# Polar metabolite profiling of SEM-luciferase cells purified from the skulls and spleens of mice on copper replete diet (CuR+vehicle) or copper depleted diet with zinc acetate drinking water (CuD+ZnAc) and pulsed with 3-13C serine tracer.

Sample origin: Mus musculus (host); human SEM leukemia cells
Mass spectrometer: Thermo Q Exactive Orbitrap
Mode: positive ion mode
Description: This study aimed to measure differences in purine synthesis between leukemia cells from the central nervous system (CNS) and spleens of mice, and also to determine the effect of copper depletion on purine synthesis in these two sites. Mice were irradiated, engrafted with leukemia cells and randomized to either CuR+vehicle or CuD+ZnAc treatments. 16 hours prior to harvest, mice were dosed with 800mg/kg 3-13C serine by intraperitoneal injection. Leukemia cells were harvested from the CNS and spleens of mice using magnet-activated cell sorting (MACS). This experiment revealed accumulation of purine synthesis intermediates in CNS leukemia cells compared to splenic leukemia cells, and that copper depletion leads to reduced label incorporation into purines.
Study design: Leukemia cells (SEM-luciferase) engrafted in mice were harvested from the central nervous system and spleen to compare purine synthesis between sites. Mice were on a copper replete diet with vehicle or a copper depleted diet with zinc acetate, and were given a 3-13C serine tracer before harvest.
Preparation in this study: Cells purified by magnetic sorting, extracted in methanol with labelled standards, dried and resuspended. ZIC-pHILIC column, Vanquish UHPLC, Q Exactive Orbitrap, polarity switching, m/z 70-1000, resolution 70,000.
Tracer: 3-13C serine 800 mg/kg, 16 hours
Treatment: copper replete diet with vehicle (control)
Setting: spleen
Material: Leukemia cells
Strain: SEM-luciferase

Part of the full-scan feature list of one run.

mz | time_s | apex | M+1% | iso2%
230.091 | 475 | 1.1e7 | - | -
130.159 | 475 | 3.6e6 | - | -
130.049 | 476 | 4.7e6 | - | -
444.354 | 476 | 2.0e6 | 30 | -
269.092 | 476 | 1.5e6 | - | -
90.055 | 477 | 7.1e7 | - | -
118.086 | 477 | 1.5e7 | - | -
355.052 | 477 | 9.1e6 | 16 | -
74.096 | 477 | 8.7e6 | 6 | -
139.122 | 477 | 8.4e6 | - | -
167.154 | 477 | 1.8e6 | - | -
399.228 | 477 | 1.5e6 | - | -
136.061 | 478 | 4.2e6 | - | -
605.139 | 478 | 1.7e6 | 21 | -
104.107 | 479 | 5.1e7 | - | -
695.100 | 479 | 1.8e6 | 47 | -
370.033 | 480 | 5.5e6 | 20 | -
348.054 | 482 | 1.0e8 | 15 | 3
123.055 | 482 | 5.4e6 | - | -
170.057 | 483 | 1.4e6 | - | -
136.061 | 484 | 5.9e6 | 10 | -
169.058 | 484 | 1.5e6 | - | -
84.044 | 485 | 1.4e7 | - | -
215.068 | 485 | 1.9e6 | - | -
280.127 | 485 | 1.4e6 | 19 | -
598.065 | 485 | 1.4e6 | 28 | -
128.017 | 486 | 1.2e7 | - | -
458.075 | 486 | 2.2e6 | 16 | -
664.082 | 487 | 3.6e7 | 31 | 9
148.003 | 487 | 7.6e6 | - | -
789.099 | 487 | 3.7e6 | 36 | 14
583.082 | 487 | 1.5e6 | - | -
123.055 | 489 | 1.1e7 | 7 | -
108.011 | 489 | 3.7e6 | - | -
127.021 | 489 | 2.8e6 | - | -
914.118 | 489 | 2.5e6 | 37 | 19
147.069 | 489 | 2.2e6 | - | -
708.098 | 489 | 1.6e6 | 27 | 24
398.011 | 490 | 5.5e6 | 7 | 15
523.015 | 490 | 4.8e6 | 11 | 17
273.011 | 490 | 2.1e6 | - | -
645.065 | 490 | 2.1e6 | 48 | -
147.076 | 491 | 3.8e8 | 0 | -
126.021 | 491 | 3.7e8 | 0 | 4
130.049 | 491 | 2.3e8 | 5 | -
251.031 | 491 | 5.8e7 | 6 | 9
501.036 | 491 | 2.0e7 | 14 | 16
376.032 | 491 | 1.3e7 | 8 | 14
626.047 | 491 | 9.8e6 | 16 | 22
171.076 | 491 | 8.6e6 | - | -
127.025 | 491 | 8.1e6 | - | -
751.063 | 491 | 3.9e6 | 15 | 29
773.046 | 491 | 3.8e6 | 16 | 23
582.557 | 491 | 2.8e6 | 40 | -
520.050 | 491 | 2.4e6 | 54 | -
518.059 | 491 | 2.0e6 | - | -
104.107 | 492 | 1.8e8 | - | -
148.079 | 492 | 2.1e7 | - | -
167.048 | 492 | 7.5e6 | 5 | 6
148.073 | 492 | 3.0e6 | - | -
552.049 | 492 | 2.7e6 | 23 | 18
84.044 | 493 | 1.2e7 | - | -
101.071 | 494 | 4.6e6 | 6 | -
143.048 | 494 | 2.8e6 | - | -
126.026 | 494 | 2.4e6 | 15 | -
147.082 | 494 | 2.4e6 | - | -
147.071 | 494 | 2.1e6 | - | -
130.054 | 494 | 1.5e6 | - | -
84.044 | 495 | 1.5e7 | - | -
149.080 | 495 | 2.4e6 | - | -
144.982 | 495 | 1.8e6 | - | -
132.054 | 495 | 1.5e6 | - | -
104.107 | 497 | 2.6e8 | - | -
128.017 | 498 | 1.1e7 | - | -
108.011 | 498 | 2.7e6 | - | -
194.065 | 499 | 2.4e6 | - | -
105.110 | 500 | 1.9e7 | - | -
177.086 | 502 | 3.6e6 | 9 | -
141.018 | 502 | 2.4e6 | - | -
333.072 | 503 | 1.6e8 | 13 | 4
177.039 | 503 | 1.2e7 | 8 | -
473.091 | 503 | 6.9e6 | 21 | -
204.042 | 503 | 2.2e6 | - | -
217.079 | 503 | 2.1e6 | 12 | -
368.063 | 505 | 4.1e6 | - | -
361.040 | 505 | 3.1e6 | - | -
104.103 | 505 | 2.3e6 | - | -
87.055 | 506 | 3.9e6 | - | -
537.007 | 506 | 2.2e6 | 24 | -
361.166 | 506 | 1.5e6 | 18 | -
104.103 | 507 | 3.3e6 | - | -
383.020 | 507 | 1.7e6 | - | -
133.060 | 508 | 5.1e7 | 5 | 1
116.034 | 508 | 3.1e6 | - | -
375.022 | 508 | 2.2e6 | 22 | 11
134.044 | 509 | 8.8e6 | 5 | -
102.127 | 509 | 4.0e6 | - | -
88.039 | 509 | 3.6e6 | - | -
290.077 | 510 | 2.0e6 | 20 | -
346.004 | 510 | 1.9e6 | - | -
293.088 | 511 | 1.9e7 | 10 | -
326.094 | 511 | 3.2e6 | 16 | -
348.073 | 511 | 1.4e6 | - | -
105.110 | 513 | 3.6e7 | 5 | -
252.102 | 513 | 1.8e6 | - | -
104.107 | 514 | 5.9e8 | 0 | -
148.051 | 514 | 2.4e6 | - | -
355.052 | 515 | 4.7e6 | 16 | -
148.060 | 516 | 1.1e9 | 6 | 1
102.055 | 516 | 3.8e7 | - | -
131.053 | 516 | 1.3e7 | 3 | -
104.109 | 516 | 9.9e6 | - | -
104.103 | 516 | 4.2e6 | - | -
149.057 | 516 | 4.0e6 | - | -
131.033 | 516 | 2.5e6 | - | -
104.112 | 516 | 2.2e6 | - | -
337.035 | 516 | 1.6e6 | - | -
130.044 | 516 | 1.5e6 | - | -
84.044 | 517 | 4.5e7 | 5 | -
154.074 | 517 | 3.5e6 | - | -
491.070 | 517 | 1.9e6 | 37 | -
478.069 | 518 | 1.8e6 | - | -
148.109 | 518 | 1.6e6 | - | -
462.094 | 519 | 1.4e7 | 29 | 13
315.068 | 519 | 1.1e7 | 12 | 19
76.039 | 519 | 7.9e6 | - | -
148.066 | 519 | 6.5e6 | - | -
148.055 | 519 | 5.5e6 | - | -
74.096 | 519 | 2.8e6 | - | -
184.062 | 519 | 2.6e6 | - | -
148.011 | 519 | 2.1e6 | - | -
103.058 | 519 | 2.0e6 | - | -
315.055 | 521 | 2.6e7 | 18 | 13
124.086 | 521 | 9.4e6 | - | -
184.080 | 521 | 3.2e6 | - | -
148.012 | 521 | 1.7e6 | - | -
148.070 | 521 | 1.7e6 | - | -
130.054 | 521 | 1.4e6 | - | -
498.103 | 522 | 7.2e6 | 29 | 15
124.999 | 522 | 3.4e6 | - | -
184.064 | 523 | 3.7e6 | - | -
530.089 | 524 | 3.0e6 | 32 | -
516.119 | 524 | 2.7e6 | 31 | -
184.073 | 525 | 6.7e8 | 6 | 1
367.120 | 525 | 4.1e7 | 12 | 2
206.053 | 525 | 1.3e7 | 7 | -
106.049 | 525 | 6.1e6 | - | -
102.055 | 526 | 1.9e7 | - | -
399.107 | 526 | 1.1e7 | 13 | -
104.103 | 526 | 3.6e6 | - | -
548.108 | 526 | 2.3e6 | 27 | -
185.070 | 526 | 2.2e6 | - | -
222.026 | 526 | 1.4e6 | - | -
216.060 | 527 | 7.0e7 | 7 | 2
238.040 | 527 | 7.4e6 | 11 | -
74.096 | 527 | 3.6e6 | - | -
387.120 | 527 | 3.0e6 | 15 | -
421.088 | 527 | 2.7e6 | 17 | -
198.052 | 529 | 5.6e6 | - | -
431.094 | 529 | 5.2e6 | 14 | -
88.039 | 529 | 5.1e6 | - | -
116.034 | 529 | 1.8e6 | - | -
104.107 | 531 | 4.3e8 | - | -
399.122 | 531 | 2.0e7 | 21 | 4
162.075 | 531 | 1.7e7 | 7 | -
102.055 | 532 | 9.4e6 | - | -
144.065 | 532 | 5.1e6 | 7 | -
720.092 | 532 | 4.7e6 | 32 | -
126.102 | 532 | 2.3e6 | 10 | -
74.023 | 532 | 1.7e6 | - | -
139.055 | 532 | 1.6e6 | - | -
710.084 | 532 | 1.6e6 | - | -
134.044 | 533 | 4.7e7 | 5 | 1
88.039 | 533 | 8.0e6 | 4 | -
198.084 | 533 | 2.3e6 | - | -
176.102 | 534 | 1.0e8 | 7 | 1
159.076 | 534 | 8.1e7 | 8 | 1
115.086 | 534 | 1.5e6 | - | -
113.070 | 535 | 5.0e6 | 7 | -
116.070 | 535 | 3.1e6 | - | -
688.102 | 538 | 1.5e7 | 31 | 11
527.018 | 538 | 1.3e7 | - | -
306.064 | 538 | 3.0e6 | - | -
345.993 | 538 | 2.2e6 | - | -
509.044 | 538 | 1.7e6 | - | -
837.119 | 538 | 1.7e6 | 45 | -
680.131 | 538 | 1.5e6 | 23 | -
505.039 | 541 | 3.3e8 | 21 | 8
508.039 | 541 | 1.4e7 | - | -
298.085 | 541 | 4.8e6 | - | -
528.021 | 541 | 2.7e6 | - | -
140.010 | 542 | 3.6e6 | - | -
419.059 | 543 | 1.5e6 | 25 | -
345.018 | 545 | 2.2e6 | - | -
173.020 | 546 | 2.5e7 | 5 | 1
98.984 | 546 | 7.8e6 | - | -
336.126 | 546 | 1.4e6 | 16 | -
526.992 | 546 | 1.4e6 | 18 | 77
354.995 | 547 | 1.4e7 | 10 | 57
358.990 | 547 | 5.1e6 | - | -
195.002 | 547 | 3.9e6 | - | -
448.022 | 547 | 1.7e6 | 21 | -
315.068 | 548 | 1.4e7 | 11 | 2
250.086 | 551 | 4.0e6 | 11 | -
308.052 | 551 | 2.6e6 | 10 | -
113.107 | 551 | 2.1e6 | - | -
112.050 | 553 | 1.9e6 | - | -
431.048 | 554 | 6.4e6 | - | -
489.085 | 555 | 7.9e6 | 18 | 3
130.159 | 555 | 5.1e6 | - | -
262.043 | 555 | 4.5e6 | 5 | -
245.107 | 555 | 3.7e6 | - | -
339.054 | 555 | 2.7e6 | 17 | -
175.071 | 555 | 1.9e6 | - | -
176.055 | 556 | 4.9e6 | 8 | -
347.009 | 556 | 1.8e6 | - | -
293.088 | 557 | 3.3e7 | 12 | 2
325.029 | 557 | 1.6e7 | 12 | 2
136.061 | 557 | 3.8e6 | - | -
444.354 | 557 | 1.8e6 | - | -
102.127 | 558 | 5.8e6 | - | -
74.096 | 558 | 5.5e6 | - | -
166.070 | 559 | 5.7e6 | 6 | -
118.086 | 561 | 1.3e7 | - | -
212.041 | 561 | 6.0e6 | 4 | -
235.088 | 561 | 1.5e6 | - | -
428.011 | 562 | 9.0e7 | 15 | 4
449.993 | 562 | 6.1e6 | 15 | 5
256.088 | 562 | 4.2e6 | - | -
491.003 | 562 | 2.8e6 | 29 | 14
641.999 | 562 | 2.5e6 | 35 | 19
855.037 | 562 | 2.4e6 | 30 | 12
647.425 | 563 | 6.4e6 | 45 | 12
630.037 | 563 | 4.1e6 | 23 | 7
625.082 | 563 | 3.1e6 | - | -
404.987 | 563 | 2.5e6 | - | -
422.013 | 563 | 1.7e6 | - | -
608.054 | 564 | 3.7e7 | 21 | 6
204.085 | 564 | 1.2e7 | 8 | -
138.054 | 564 | 5.3e6 | 9 | -
136.061 | 564 | 4.9e6 | 12 | -
144.065 | 565 | 2.0e6 | - | -
348.054 | 566 | 7.5e6 | 15 | -
186.075 | 566 | 5.0e6 | 8 | -
74.096 | 567 | 5.3e6 | - | -
210.059 | 567 | 1.4e6 | - | -
102.127 | 569 | 5.7e6 | - | -
615.121 | 569 | 2.0e6 | 26 | -
749.076 | 571 | 6.9e6 | 27 | 7
569.022 | 571 | 6.8e6 | 21 | 6
131.117 | 572 | 1.7e6 | - | -
137.045 | 573 | 1.7e7 | - | -
890.099 | 573 | 3.1e6 | 24 | 12
231.093 | 574 | 3.1e6 | 13 | -
710.041 | 574 | 2.2e6 | 18 | 9
351.044 | 574 | 1.7e6 | - | -
164.008 | 576 | 8.9e6 | 4 | -
277.130 | 576 | 3.1e6 | 12 | -
325.078 | 576 | 1.8e6 | - | -
490.044 | 578 | 4.1e7 | 20 | 5
424.042 | 578 | 4.0e7 | 10 | 3
631.058 | 578 | 1.3e7 | 24 | 9
565.050 | 578 | 1.1e7 | 15 | 4
130.158 | 578 | 5.6e6 | - | -
706.069 | 578 | 3.9e6 | 24 | 4
772.080 | 578 | 3.8e6 | 28 | 11
142.026 | 579 | 1.7e8 | 4 | 1
283.036 | 579 | 1.2e8 | 6 | 2
349.038 | 579 | 4.4e7 | 15 | -
137.045 | 579 | 2.3e7 | 10 | 2
446.021 | 579 | 2.7e6 | 12 | -
512.022 | 579 | 1.7e6 | - | -
697.068 | 579 | 1.5e6 | 27 | -
305.016 | 580 | 7.3e6 | 7 | -
104.107 | 581 | 1.7e8 | 0 | -
371.017 | 582 | 2.6e6 | - | -
130.049 | 584 | 3.6e6 | - | -
205.033 | 584 | 1.5e6 | - | -
104.107 | 588 | 1.7e8 | - | -
130.159 | 589 | 5.1e6 | - | -
293.088 | 593 | 3.8e6 | 12 | -
465.049 | 593 | 2.3e6 | 14 | -
235.088 | 593 | 1.5e6 | - | -
136.061 | 594 | 2.8e6 | - | -
74.096 | 595 | 5.6e6 | - | -
263.116 | 595 | 3.2e6 | 11 | -
112.050 | 595 | 1.4e6 | - | -
335.060 | 597 | 2.0e6 | 12 | -
102.127 | 600 | 6.8e6 | - | -
338.062 | 602 | 5.7e6 | 9 | 2
130.049 | 603 | 3.1e6 | - | -
223.072 | 608 | 6.7e6 | 14 | 5
447.042 | 609 | 1.9e7 | 14 | 3
324.045 | 609 | 1.0e7 | 9 | 2
112.050 | 609 | 2.1e6 | 5 | -
588.053 | 609 | 1.7e6 | 21 | -
346.025 | 610 | 1.5e6 | 12 | -
104.107 | 613 | 5.1e7 | - | -
74.096 | 622 | 5.4e6 | - | -
589.010 | 627 | 2.8e6 | 17 | 4
584.055 | 630 | 1.5e7 | 19 | 5
404.987 | 631 | 2.3e7 | 11 | 3
74.096 | 631 | 6.0e6 | - | -
88.112 | 631 | 4.1e6 | - | -
104.107 | 635 | 8.0e7 | - | -
737.961 | 635 | 2.0e6 | 33 | 22
291.120 | 635 | 1.6e6 | - | -
262.043 | 635 | 1.5e6 | - | -
348.054 | 637 | 5.1e6 | 12 | -
627.915 | 637 | 3.9e6 | 29 | 18
551.920 | 637 | 3.0e6 | 28 | 16
164.066 | 637 | 2.1e6 | 5 | 17
123.040 | 637 | 1.7e6 | 6 | -
507.970 | 638 | 7.4e7 | 16 | 5
529.938 | 638 | 3.7e7 | 28 | 15
570.965 | 638 | 2.5e7 | 30 | 16
422.013 | 638 | 1.2e7 | 11 | 3
364.049 | 638 | 8.9e6 | 14 | 4
588.975 | 638 | 8.1e6 | 34 | 19
428.011 | 638 | 7.0e6 | - | -
546.965 | 638 | 1.5e6 | 32 | 18
426.966 | 638 | 1.4e6 | 13 | -
74.096 | 639 | 5.6e6 | - | -
136.061 | 641 | 5.1e6 | - | -
177.050 | 643 | 2.4e6 | 6 | -
134.044 | 643 | 1.8e6 | - | -
104.107 | 649 | 9.5e7 | - | -
74.096 | 650 | 6.7e6 | - | -
375.096 | 652 | 1.7e6 | 16 | -
74.096 | 657 | 6.9e6 | - | -
277.094 | 657 | 2.9e6 | 12 | -
242.636 | 660 | 2.5e6 | 28 | -
404.003 | 664 | 8.4e6 | - | -
268.096 | 669 | 2.1e6 | - | -
74.096 | 670 | 7.0e6 | - | -
164.066 | 682 | 2.7e6 | 4 | 14
123.040 | 682 | 2.1e6 | 6 | 13
746.066 | 682 | 1.8e6 | 30 | 11
203.148 | 689 | 1.2e7 | 10 | -
428.059 | 689 | 1.4e6 | 15 | -
613.126 | 690 | 7.2e6 | 29 | 9
709.902 | 690 | 1.9e6 | 6 | 10
249.066 | 699 | 1.5e6 | 8 | -
710.045 | 704 | 1.9e6 | - | -
74.096 | 705 | 6.6e6 | - | -
297.045 | 705 | 3.2e6 | - | -
444.006 | 706 | 9.0e6 | 14 | 4
256.024 | 706 | 1.7e6 | 12 | 14
710.188 | 706 | 1.6e6 | - | -
484.946 | 711 | 1.3e7 | 11 | 3
501.972 | 711 | 1.0e7 | 13 | 4
547.938 | 711 | 9.7e6 | 24 | 14
506.911 | 711 | 7.9e6 | 24 | 16
523.938 | 711 | 3.2e6 | 22 | 11
365.031 | 713 | 3.2e6 | 15 | -
361.024 | 718 | 1.6e6 | 14 | -
266.959 | 722 | 2.2e6 | - | -
483.962 | 731 | 7.4e6 | 12 | 3
505.928 | 731 | 4.9e6 | 21 | 15
464.053 | 734 | 5.4e6 | 20 | 5
306.082 | 734 | 3.4e6 | 11 | -
189.159 | 741 | 4.6e6 | 9 | -
74.096 | 747 | 6.5e6 | - | -
191.138 | 758 | 2.0e6 | - | -
74.096 | 759 | 6.1e6 | - | -
116.070 | 761 | 4.0e6 | 6 | -
133.097 | 761 | 3.2e6 | 6 | -
74.096 | 771 | 5.9e6 | - | -
523.965 | 771 | 5.2e6 | 16 | 5
545.932 | 771 | 2.1e6 | 30 | 18
563.944 | 771 | 2.0e6 | 28 | 18
586.960 | 771 | 1.6e6 | 31 | 18
74.096 | 779 | 5.9e6 | - | -
161.128 | 782 | 1.5e6 | - | -
74.096 | 792 | 5.9e6 | - | -
258.102 | 802 | 1.5e6 | - | -
74.096 | 813 | 6.0e6 | - | -
344.042 | 815 | 2.5e7 | 12 | 2
367.116 | 815 | 7.7e6 | 15 | 3
665.094 | 815 | 6.8e6 | 27 | 8
276.062 | 817 | 1.7e6 | 13 | -
322.063 | 818 | 5.0e7 | 14 | 2
304.055 | 818 | 4.9e6 | 13 | 2
360.016 | 818 | 3.5e6 | - | -
246.175 | 819 | 2.3e6 | - | -
147.112 | 826 | 2.5e7 | 7 | 1
130.086 | 827 | 7.3e6 | 6 | -
155.126 | 828 | 3.4e6 | - | -
188.175 | 830 | 3.7e6 | 9 | -
137.103 | 830 | 1.7e6 | - | -
74.096 | 840 | 5.8e6 | - | -
175.118 | 858 | 7.6e7 | 7 | -
185.126 | 858 | 2.1e7 | - | -
74.096 | 860 | 5.9e6 | - | -
74.096 | 869 | 5.6e6 | - | -
74.096 | 875 | 5.6e6 | - | -
74.096 | 882 | 5.2e6 | - | -
189.134 | 884 | 1.7e6 | 8 | -
74.096 | 886 | 5.7e6 | - | -
258.103 | 898 | 8.9e6 | - | -
